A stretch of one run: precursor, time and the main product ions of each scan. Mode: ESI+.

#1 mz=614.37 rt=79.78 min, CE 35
TOP, above 50% of base peak	352.16 / 372.47 / 501.26 / 555.59 / 578.60 / 595.67 / 596.37
HIGH, 20-50%	258.44 / 293.19 / 323.21 / 330.43 / 334.11 / 349.50 / 365.26 / 367.17 / 421.93 / 484.02 / 487.21 / 493.52 / 538.18 / 560.26 / 566.62 / 567.27 / 572.33 / 573.20 / 586.63 / 587.43 / 590.16 / 597.64 / 599.29
MID, 5-20%	327.15 / 381.05 / 419.17 / 542.17 / 554.86 / 582.24

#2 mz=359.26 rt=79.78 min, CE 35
TOP, above 50% of base peak	340.55 / 341.46
MID, 5-20%	251.25 / 265.28 / 314.47
LOW, below 5%	102.09 / 105.91 / 233.25 / 247.34 / 257.30 / 268.65 / 271.17 / 285.05 / 315.44 / 317.28 / 323.21

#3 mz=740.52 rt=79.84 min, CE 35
TOP, above 50% of base peak	599.51
HIGH, 20-50%	600.48

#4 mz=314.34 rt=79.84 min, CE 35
TOP, above 50% of base peak	296.34
LOW, below 5%	297.22

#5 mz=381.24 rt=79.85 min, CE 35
TOP, above 50% of base peak	363.26
LOW, below 5%	170.88 / 293.20 / 321.15 / 323.18 / 364.36

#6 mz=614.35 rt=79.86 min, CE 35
TOP, above 50% of base peak	307.62 / 397.03 / 482.33 / 555.29 / 571.93 / 572.82 / 595.54 / 596.26 / 596.99 / 605.84
HIGH, 20-50%	255.52 / 298.80 / 304.97 / 306.04 / 311.35 / 314.42 / 333.33 / 339.30 / 347.09 / 359.24 / 415.28 / 444.44 / 466.41 / 508.47 / 522.03 / 525.61 / 542.12 / 550.99 / 553.56 / 554.44 / 556.22 / 561.39 / 568.43 / 582.42 / 604.80
MID, 5-20%	179.34

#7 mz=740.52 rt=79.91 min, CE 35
TOP, above 50% of base peak	599.51
HIGH, 20-50%	600.53

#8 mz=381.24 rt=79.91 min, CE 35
TOP, above 50% of base peak	363.28
LOW, below 5%	171.03 / 308.42 / 323.31 / 364.35

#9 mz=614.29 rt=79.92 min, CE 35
TOP, above 50% of base peak	483.87 / 554.37 / 555.38 / 572.67 / 595.99
HIGH, 20-50%	268.23 / 307.96 / 359.19 / 382.18 / 429.33 / 479.07 / 493.34 / 529.59 / 546.58 / 552.33 / 556.25 / 572.00 / 579.01
MID, 5-20%	257.41 / 298.46 / 307.23 / 337.26 / 352.87 / 356.09 / 357.12 / 369.14 / 397.41 / 454.42 / 511.47 / 514.56 / 525.59 / 526.49 / 551.41 / 556.97 / 582.80 / 597.69

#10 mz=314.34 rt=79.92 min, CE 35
TOP, above 50% of base peak	296.34
LOW, below 5%	297.37

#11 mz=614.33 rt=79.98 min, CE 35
TOP, above 50% of base peak	596.05
HIGH, 20-50%	199.03 / 359.34 / 363.77 / 367.21 / 380.96 / 523.99 / 555.01 / 561.67 / 579.22 / 582.37 / 597.10
MID, 5-20%	299.23 / 320.96 / 329.17 / 349.87 / 351.33 / 352.26 / 362.03 / 415.03 / 417.19 / 425.25 / 426.41 / 428.10 / 446.85 / 473.36 / 480.22 / 500.28 / 505.44 / 532.57 / 556.06 / 572.84 / 574.53 / 577.79 / 590.63 / 599.16

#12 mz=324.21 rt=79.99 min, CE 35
TOP, above 50% of base peak	268.11
LOW, below 5%	212.06

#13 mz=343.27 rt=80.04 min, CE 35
TOP, above 50% of base peak	325.29
MID, 5-20%	324.38
LOW, below 5%	307.26

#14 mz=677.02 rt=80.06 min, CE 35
TOP, above 50% of base peak	640.73 / 658.44 / 659.44
HIGH, 20-50%	234.21 / 269.13 / 325.08 / 355.06 / 367.10 / 436.31 / 471.07 / 489.49 / 493.75 / 556.55 / 574.95 / 616.72
MID, 5-20%	226.93 / 265.23 / 310.99 / 312.32 / 357.25 / 394.22 / 424.58 / 455.27 / 487.21 / 491.49 / 503.98 / 510.31 / 525.68 / 529.79 / 536.35 / 547.44 / 588.55 / 589.51 / 622.21 / 631.24 / 632.40

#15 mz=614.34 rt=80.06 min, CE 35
TOP, above 50% of base peak	334.26 / 352.23 / 354.33 / 555.77 / 572.25 / 594.35 / 595.64 / 596.35 / 597.29
HIGH, 20-50%	268.09 / 314.60 / 339.85 / 347.30 / 349.39 / 366.62 / 409.16 / 440.38 / 465.45 / 480.59 / 487.59 / 510.52 / 522.96 / 529.01 / 533.15 / 539.36 / 540.29 / 542.13 / 549.86 / 553.53 / 568.35 / 578.22 / 579.30 / 586.53 / 592.69
MID, 5-20%	331.06 / 357.11

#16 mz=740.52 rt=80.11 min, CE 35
TOP, above 50% of base peak	599.48

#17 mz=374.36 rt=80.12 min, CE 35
TOP, above 50% of base peak	326.36 / 356.41
MID, 5-20%	122.01
LOW, below 5%	294.39 / 312.42 / 338.44

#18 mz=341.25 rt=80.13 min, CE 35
TOP, above 50% of base peak	325.16
LOW, below 5%	307.25

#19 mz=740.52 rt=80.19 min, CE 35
TOP, above 50% of base peak	599.49

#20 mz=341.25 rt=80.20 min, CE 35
TOP, above 50% of base peak	325.19
MID, 5-20%	307.20
LOW, below 5%	139.86

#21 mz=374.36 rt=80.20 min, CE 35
TOP, above 50% of base peak	326.36 / 356.41
MID, 5-20%	121.98
LOW, below 5%	312.42 / 338.37

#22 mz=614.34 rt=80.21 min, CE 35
TOP, above 50% of base peak	334.28 / 590.88 / 596.19
HIGH, 20-50%	236.69 / 237.83 / 355.35 / 358.20 / 397.24 / 405.25 / 540.18 / 554.54 / 573.23 / 578.63 / 582.21 / 584.83 / 586.56 / 595.46 / 597.37
MID, 5-20%	219.06 / 268.41 / 278.04 / 286.92 / 292.34 / 306.42 / 336.08 / 350.93 / 352.11 / 365.02 / 385.38 / 442.41 / 526.45 / 528.42 / 541.62 / 542.23 / 576.51 / 580.38

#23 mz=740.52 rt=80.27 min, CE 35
TOP, above 50% of base peak	599.49

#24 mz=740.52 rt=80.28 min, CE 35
TOP, above 50% of base peak	599.53
MID, 5-20%	600.51

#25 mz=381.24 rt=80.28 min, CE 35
TOP, above 50% of base peak	363.26
MID, 5-20%	171.06
LOW, below 5%	321.19 / 323.16 / 364.41

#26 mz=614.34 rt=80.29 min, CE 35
TOP, above 50% of base peak	442.30 / 554.97 / 572.09 / 573.27 / 596.29
HIGH, 20-50%	277.24 / 311.29 / 325.00 / 337.50 / 351.99 / 366.06 / 402.51 / 420.19 / 426.18 / 497.05 / 538.31 / 550.27 / 552.03 / 568.71 / 580.55 / 595.31 / 597.12 / 605.44 / 606.13
MID, 5-20%	215.27 / 293.37 / 334.30 / 357.69 / 374.31 / 415.39 / 479.47 / 512.20 / 518.34 / 540.21 / 556.30 / 578.41

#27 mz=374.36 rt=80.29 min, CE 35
TOP, above 50% of base peak	326.44 / 356.39
MID, 5-20%	121.96
LOW, below 5%	202.27 / 283.39 / 294.35 / 312.34 / 330.52 / 338.42

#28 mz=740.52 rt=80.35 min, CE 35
TOP, above 50% of base peak	599.52
HIGH, 20-50%	600.48

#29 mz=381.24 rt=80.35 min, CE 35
TOP, above 50% of base peak	363.34
MID, 5-20%	171.02
LOW, below 5%	290.24 / 321.31 / 323.25 / 364.34 / 372.08

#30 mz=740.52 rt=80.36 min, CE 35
TOP, above 50% of base peak	600.57
HIGH, 20-50%	599.93 / 601.56
LOW, below 5%	723.68 / 724.34

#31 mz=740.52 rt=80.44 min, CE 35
TOP, above 50% of base peak	599.54
HIGH, 20-50%	600.53

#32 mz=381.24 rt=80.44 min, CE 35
TOP, above 50% of base peak	363.23
MID, 5-20%	323.26
LOW, below 5%	171.00 / 308.22 / 321.36 / 335.27

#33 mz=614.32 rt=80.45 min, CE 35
TOP, above 50% of base peak	596.35
HIGH, 20-50%	352.20 / 382.18 / 397.18 / 473.31 / 555.12 / 568.21 / 572.45 / 573.17 / 595.60
MID, 5-20%	198.71 / 269.33 / 295.85 / 305.32 / 307.56 / 325.02 / 330.21 / 351.19 / 366.30 / 367.16 / 384.07 / 399.31 / 425.09 / 441.28 / 451.68 / 455.35 / 465.06 / 468.04 / 472.48 / 548.61 / 556.01 / 566.19 / 578.26 / 579.34 / 587.27 / 604.53

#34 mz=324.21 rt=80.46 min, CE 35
TOP, above 50% of base peak	268.16
LOW, below 5%	212.07

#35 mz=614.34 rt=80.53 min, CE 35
TOP, above 50% of base peak	306.92 / 596.11 / 596.93
HIGH, 20-50%	277.18 / 278.39 / 288.05 / 305.48 / 329.86 / 334.22 / 380.20 / 385.26 / 422.22 / 434.83 / 504.01 / 523.84 / 555.36 / 572.30 / 579.28 / 582.77 / 583.98 / 614.28
MID, 5-20%	280.36 / 295.15 / 326.38 / 335.72 / 374.16 / 375.66 / 394.43 / 408.16 / 477.54 / 553.33 / 554.42 / 556.47 / 559.99 / 571.21 / 595.15

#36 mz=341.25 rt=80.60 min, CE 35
TOP, above 50% of base peak	325.18
MID, 5-20%	307.21
LOW, below 5%	247.15

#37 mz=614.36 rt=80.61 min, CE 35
TOP, above 50% of base peak	238.04 / 542.48 / 582.12 / 596.38 / 597.15
HIGH, 20-50%	173.95 / 198.08 / 269.09 / 270.30 / 290.36 / 310.24 / 326.04 / 352.07 / 364.44 / 407.20 / 420.35 / 448.03 / 483.82 / 485.20 / 496.22 / 517.37 / 523.37 / 555.50 / 568.26 / 569.79 / 571.11 / 572.36 / 573.06 / 578.39 / 595.59
MID, 5-20%	307.40 / 335.37 / 338.12 / 357.13 / 554.49 / 605.07

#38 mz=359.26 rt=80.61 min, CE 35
TOP, above 50% of base peak	341.23
HIGH, 20-50%	340.42
MID, 5-20%	136.86 / 151.01 / 247.06 / 251.31 / 265.44 / 296.39 / 323.28
LOW, below 5%	122.85 / 149.14 / 260.57 / 268.81 / 298.59 / 313.40 / 315.25 / 322.47 / 327.17 / 345.31 / 349.83

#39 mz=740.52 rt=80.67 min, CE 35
TOP, above 50% of base peak	599.48

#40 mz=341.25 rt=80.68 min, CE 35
TOP, above 50% of base peak	325.21
MID, 5-20%	307.32

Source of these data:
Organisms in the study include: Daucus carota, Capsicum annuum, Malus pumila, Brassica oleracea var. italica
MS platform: LTQ-FT (Thermo Fisher Scientific)
Sample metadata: tissue: fruit; organism: Malus pumila; isolate: KDRI2022_SE62_KP001
Project: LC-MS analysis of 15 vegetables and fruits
